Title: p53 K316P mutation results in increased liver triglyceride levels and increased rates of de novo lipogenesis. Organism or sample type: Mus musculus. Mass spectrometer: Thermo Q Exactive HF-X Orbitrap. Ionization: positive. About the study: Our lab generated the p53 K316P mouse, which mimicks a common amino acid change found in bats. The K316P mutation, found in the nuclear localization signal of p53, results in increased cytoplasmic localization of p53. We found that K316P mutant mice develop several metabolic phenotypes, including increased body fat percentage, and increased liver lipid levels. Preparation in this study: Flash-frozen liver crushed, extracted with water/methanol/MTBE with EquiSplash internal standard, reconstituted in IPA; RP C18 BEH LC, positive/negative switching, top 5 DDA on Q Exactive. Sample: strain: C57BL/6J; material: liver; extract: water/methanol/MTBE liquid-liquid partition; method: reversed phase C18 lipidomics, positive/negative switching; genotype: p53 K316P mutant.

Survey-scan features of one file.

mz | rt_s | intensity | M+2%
588.4661 | 478 | 4.5e5 | -
628.4595 | 478 | 4.2e5 | -
774.5641 | 479 | 2.3e6 | -
548.4653 | 479 | 1.9e6 | 8
566.4548 | 479 | 1.2e6 | -
508.4731 | 479 | 1.1e6 | -
689.4933 | 479 | 4.8e5 | -
810.5638 | 479 | 4.4e5 | -
702.5066 | 481 | 1.6e6 | 15
824.5217 | 481 | 5.1e5 | -
778.5381 | 482 | 2.3e7 | 13
793.4990 | 482 | 2.0e6 | -
802.5383 | 483 | 6.1e6 | -
337.2736 | 483 | 4.9e6 | -
534.4883 | 483 | 4.7e6 | 8
815.4811 | 483 | 1.2e6 | -
771.5166 | 483 | 6.8e5 | -
784.5852 | 483 | 5.6e5 | -
788.5456 | 483 | 5.5e5 | -
574.4807 | 485 | 7.9e6 | 5
856.5125 | 485 | 3.2e6 | -
671.5033 | 485 | 1.8e6 | 13
590.4545 | 485 | 1.1e6 | -
469.3291 | 485 | 1.1e6 | -
878.4958 | 485 | 8.7e5 | -
867.5121 | 486 | 7.0e5 | -
850.5360 | 488 | 5.3e6 | -
752.5222 | 489 | 3.8e6 | -
800.5792 | 489 | 3.0e6 | -
430.3800 | 489 | 2.7e6 | -
429.3728 | 489 | 2.0e6 | -
810.5072 | 489 | 1.2e6 | -
469.3655 | 489 | 1.1e6 | -
389.3054 | 489 | 6.4e5 | -
512.4676 | 489 | 6.3e5 | -
725.5316 | 489 | 5.9e5 | -
669.4876 | 489 | 4.5e5 | -
893.5311 | 489 | 4.5e5 | -
826.5933 | 492 | 1.2e6 | -
808.5863 | 492 | 6.7e5 | -
791.7127 | 492 | 4.2e5 | -
600.4960 | 494 | 4.4e6 | -
879.4996 | 494 | 5.4e5 | -
917.7612 | 494 | 5.0e5 | -
1231.7434 | 495 | 5.7e5 | 64
1215.7679 | 495 | 5.2e5 | -
1210.8132 | 497 | 1.5e6 | -
796.5488 | 497 | 1.4e6 | -
619.4719 | 497 | 5.0e5 | -
363.2894 | 497 | 4.9e5 | -
878.5693 | 498 | 2.4e7 | 18
798.5642 | 498 | 5.0e6 | -
900.5519 | 498 | 2.8e6 | -
820.5488 | 498 | 1.8e6 | -
620.4924 | 498 | 1.1e6 | -
760.4918 | 498 | 1.0e6 | -
802.5919 | 498 | 9.8e5 | -
562.4816 | 498 | 8.9e5 | -
782.5682 | 498 | 5.4e5 | -
916.5226 | 498 | 4.7e5 | -
618.5076 | 500 | 2.3e6 | -
1203.8554 | 500 | 1.1e6 | -
916.7561 | 500 | 1.1e6 | -
786.5066 | 501 | 1.8e7 | 15
339.2893 | 501 | 7.9e6 | -
645.4877 | 501 | 7.0e6 | -
816.5530 | 501 | 6.8e6 | 15
385.2736 | 501 | 6.5e6 | -
647.5029 | 501 | 3.5e6 | 25
808.4878 | 501 | 3.3e6 | -
821.5314 | 501 | 2.9e6 | -
838.5616 | 501 | 2.8e6 | -
911.6159 | 501 | 2.4e6 | -
865.4972 | 501 | 2.2e6 | -
854.4986 | 501 | 1.3e6 | -
576.4654 | 501 | 1.1e6 | -
830.4715 | 501 | 1.1e6 | -
859.4888 | 501 | 1.1e6 | -
578.5170 | 501 | 8.0e5 | -
853.5557 | 501 | 7.7e5 | -
616.4684 | 501 | 6.9e5 | -
599.4279 | 501 | 5.3e5 | -
1020.7761 | 501 | 5.2e5 | -
383.3300 | 501 | 4.4e5 | -
429.3187 | 501 | 4.4e5 | -
843.5133 | 502 | 9.6e6 | 14
832.5126 | 502 | 5.6e6 | 20
824.5785 | 502 | 2.0e6 | -
606.5201 | 502 | 1.1e6 | -
389.3048 | 502 | 1.1e6 | -
561.5073 | 502 | 1.0e6 | -
905.5139 | 502 | 9.4e5 | -
361.2735 | 502 | 7.1e5 | -
904.4778 | 502 | 6.9e5 | -
848.5815 | 502 | 6.7e5 | -
759.5710 | 502 | 6.7e5 | -
858.7543 | 502 | 6.5e5 | -
864.5746 | 502 | 6.4e5 | -
846.5640 | 502 | 5.4e5 | -
393.3091 | 502 | 4.6e5 | -
565.6112 | 502 | 4.1e5 | -
842.5091 | 504 | 1.1e7 | -
1608.1015 | 504 | 2.7e6 | 69
767.4606 | 504 | 2.6e6 | -
702.5065 | 504 | 1.5e6 | -
911.5108 | 504 | 1.3e6 | -
516.4255 | 504 | 1.3e6 | -
365.1055 | 504 | 1.2e6 | -
740.6269 | 504 | 9.0e5 | -
964.7119 | 504 | 8.8e5 | -
327.2528 | 504 | 8.6e5 | -
914.7409 | 504 | 7.8e5 | -
869.5301 | 504 | 7.6e5 | -
810.5612 | 504 | 7.3e5 | -
883.5307 | 504 | 7.2e5 | -
556.4420 | 504 | 7.2e5 | -
884.4924 | 504 | 7.1e5 | -
365.2776 | 504 | 7.1e5 | -
783.4355 | 504 | 6.7e5 | -
927.4917 | 504 | 5.7e5 | -
529.5014 | 504 | 4.2e5 | -
521.3813 | 505 | 2.4e6 | -
850.2524 | 505 | 1.1e6 | 65
793.4958 | 505 | 1.1e6 | -
1186.8463 | 505 | 8.8e5 | -
329.1672 | 505 | 8.5e5 | -
576.4993 | 505 | 7.2e5 | -
858.5236 | 505 | 6.5e5 | -
389.3969 | 505 | 6.0e5 | -
311.2942 | 505 | 4.1e5 | -
602.5113 | 508 | 5.7e6 | 9
1202.8558 | 508 | 1.8e6 | -
528.4986 | 508 | 1.1e6 | -
588.4960 | 508 | 1.0e6 | -
913.6255 | 508 | 5.9e5 | -
313.2736 | 508 | 4.9e5 | -
728.5221 | 510 | 1.3e7 | 12
736.4901 | 510 | 4.0e6 | -
850.5940 | 510 | 2.6e6 | -
560.5033 | 510 | 2.5e6 | -
595.4720 | 510 | 2.3e6 | -
750.5045 | 510 | 2.1e6 | -
716.5213 | 510 | 1.9e6 | -
630.4470 | 510 | 1.4e6 | -
741.4466 | 510 | 1.2e6 | -
703.5495 | 510 | 7.7e5 | -
800.5203 | 511 | 1.9e7 | -
608.4647 | 511 | 1.8e7 | -
776.5197 | 511 | 1.0e7 | -
816.4943 | 511 | 3.6e6 | -
836.5230 | 511 | 3.1e6 | -
792.4924 | 511 | 2.6e6 | -
1556.0658 | 511 | 2.3e6 | -
822.5660 | 511 | 1.9e6 | -
366.3733 | 511 | 1.0e6 | -
772.5491 | 512 | 1.3e7 | 12
892.5244 | 512 | 1.2e7 | 37
1534.0844 | 512 | 1.0e7 | 47
1708.1325 | 512 | 8.0e6 | -
1632.0951 | 512 | 7.6e6 | -
599.5033 | 512 | 6.3e6 | -
743.4615 | 512 | 5.5e6 | -
1656.0974 | 512 | 5.1e6 | -
808.5134 | 512 | 2.6e6 | -
1580.0670 | 512 | 2.1e6 | -
284.3310 | 512 | 1.2e6 | -
1658.1154 | 514 | 2.7e7 | 54
1558.0836 | 514 | 1.9e7 | -
818.5098 | 514 | 1.8e7 | 21
1582.0825 | 514 | 1.6e7 | -
1710.1406 | 514 | 4.9e6 | -
1680.1022 | 514 | 3.3e6 | -
361.2734 | 514 | 2.7e6 | -
1184.8400 | 514 | 2.5e6 | -
1623.0608 | 514 | 2.3e6 | -
887.5133 | 514 | 2.2e6 | -
1599.0697 | 514 | 2.0e6 | -
823.5657 | 514 | 1.8e6 | -
548.5037 | 514 | 1.4e6 | -
1108.7880 | 514 | 1.3e6 | -
564.6081 | 514 | 1.0e6 | -
880.5839 | 515 | 1.1e7 | 20
1606.0828 | 515 | 9.3e6 | -
880.7462 | 515 | 1.5e6 | -
717.5557 | 515 | 1.1e6 | -
776.5797 | 515 | 1.1e6 | -
332.3311 | 515 | 9.6e5 | -
842.5093 | 517 | 3.0e7 | 16
1630.0836 | 517 | 9.4e6 | -
767.4607 | 517 | 7.0e6 | -
1566.0495 | 517 | 3.3e6 | -
752.5213 | 517 | 1.9e6 | -
571.4720 | 517 | 1.4e6 | -
763.5092 | 518 | 1.6e7 | -
792.5535 | 518 | 1.5e7 | 13
911.5108 | 518 | 2.5e6 | -
766.5382 | 519 | 6.4e6 | -
429.3724 | 519 | 3.1e6 | -
955.7574 | 519 | 2.2e6 | -
340.3573 | 519 | 1.7e6 | -
